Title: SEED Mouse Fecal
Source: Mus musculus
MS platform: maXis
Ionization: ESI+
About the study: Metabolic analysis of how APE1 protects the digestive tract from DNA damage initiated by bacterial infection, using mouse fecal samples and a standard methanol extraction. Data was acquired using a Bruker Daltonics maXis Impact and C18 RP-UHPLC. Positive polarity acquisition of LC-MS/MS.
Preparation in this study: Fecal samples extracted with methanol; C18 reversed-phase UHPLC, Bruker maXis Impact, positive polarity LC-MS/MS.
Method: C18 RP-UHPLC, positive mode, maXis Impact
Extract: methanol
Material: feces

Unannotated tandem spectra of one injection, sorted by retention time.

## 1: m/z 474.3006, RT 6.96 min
103.0757;2 | 109.1005;1 | 123.0405;2 | 131.0709;4 | 139.0251;1 | 157.0977;1 | 165.0913;2 | 181.0838;2 | 197.0765;2 | 201.0055;1 | 211.0925;1 | 385.2202;1 | 389.2550;1 | 438.2890;46 | 438.7904;26 | 439.2948;8 | 447.2920;1 | 474.3001;100

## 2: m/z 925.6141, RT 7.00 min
131.0703;1 | 339.1957;1 | 341.2076;1 | 451.1920;1 | 853.5916;2 | 854.5921;1 | 922.0171;8 | 923.0203;2 | 925.6126;100

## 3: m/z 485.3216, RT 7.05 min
117.0542;3 | 123.0423;7 | 139.0742;2 | 181.0851;3 | 193.0816;3 | 209.0796;4 | 223.0951;3 | 237.1074;4 | 295.1505;2 | 307.1522;2 | 317.2491;2 | 332.1827;2 | 341.3040;5 | 389.2160;6 | 447.2550;4 | 465.3378;2 | 483.2776;4 | 483.3460;100

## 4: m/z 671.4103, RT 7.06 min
123.0405;3 | 131.0695;7 | 189.1094;2 | 193.0848;2 | 197.0780;3 | 209.0752;2 | 237.1086;3 | 267.1190;3 | 341.2064;2 | 447.2978;3 | 583.3937;100 | 583.8969;65 | 584.3981;23 | 584.8996;6 | 668.4070;13 | 668.9042;16 | 669.4027;6 | 671.4103;12

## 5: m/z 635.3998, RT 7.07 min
103.0749;2 | 117.0919;2 | 123.0410;2 | 131.0708;8 | 158.9638;1 | 175.1352;1 | 189.1123;1 | 311.1442;1 | 341.2082;2 | 570.3729;1 | 599.3897;34 | 599.8897;23 | 600.3956;9 | 600.8966;3 | 632.4547;1 | 633.2968;1 | 633.3533;1 | 635.3990;100

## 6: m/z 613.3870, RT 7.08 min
103.0746;1 | 117.0893;2 | 123.0409;2 | 131.0690;5 | 140.0670;1 | 175.1321;1 | 181.0847;2 | 193.0817;1 | 193.1134;1 | 237.1088;2 | 253.1028;1 | 319.2248;3 | 341.2034;1 | 577.3777;33 | 577.8770;20 | 578.3798;8 | 578.8762;2 | 613.3868;100

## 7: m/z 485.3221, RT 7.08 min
81.0700;5 | 117.0521;5 | 117.0908;6 | 123.0412;21 | 123.0815;5 | 159.1171;5 | 163.0747;7 | 179.1024;7 | 181.0839;7 | 195.0966;6 | 209.0775;6 | 279.1183;5 | 283.1169;6 | 341.3069;29 | 342.3064;5 | 419.2535;8 | 447.2572;9 | 483.3466;100

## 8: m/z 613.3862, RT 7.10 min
103.0756;1 | 117.0918;1 | 121.0635;1 | 123.0402;2 | 131.0691;6 | 140.0687;1 | 197.0775;1 | 201.0920;1 | 237.1098;1 | 253.1034;1 | 548.8486;1 | 577.3759;32 | 577.8762;21 | 578.3792;10 | 578.8793;3 | 610.3669;1 | 611.3475;1 | 613.3857;100

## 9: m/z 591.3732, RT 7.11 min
103.0752;1 | 117.0913;1 | 123.0416;1 | 131.0701;6 | 137.0568;1 | 181.0823;1 | 197.0774;1 | 327.1790;1 | 329.1543;1 | 385.2293;1 | 533.3500;1 | 555.3619;35 | 555.8646;21 | 556.3665;9 | 556.8648;2 | 588.3696;1 | 589.4057;1 | 591.3731;100

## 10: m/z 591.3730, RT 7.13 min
103.0753;1 | 123.0406;2 | 131.0717;4 | 132.0730;1 | 140.0671;2 | 181.0827;2 | 197.0806;2 | 255.1187;2 | 293.1402;2 | 345.2358;1 | 443.2601;1 | 555.3627;32 | 555.8622;19 | 556.3637;10 | 556.8649;1 | 562.3628;1 | 589.3416;1 | 591.3734;100

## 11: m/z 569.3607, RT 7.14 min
103.0768;2 | 123.0403;3 | 131.0694;6 | 165.0911;2 | 181.0828;1 | 193.0841;2 | 197.0775;2 | 209.0790;2 | 237.1081;2 | 267.1198;4 | 271.1150;2 | 293.1372;1 | 311.1467;1 | 533.3495;31 | 533.8513;17 | 534.3510;6 | 567.3478;1 | 569.3589;100

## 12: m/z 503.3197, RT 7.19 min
123.0403;2 | 131.0691;2 | 137.0561;1 | 467.3080;57 | 467.8101;33 | 468.3115;9 | 468.8141;2 | 500.3715;2 | 501.3427;8 | 503.3186;100
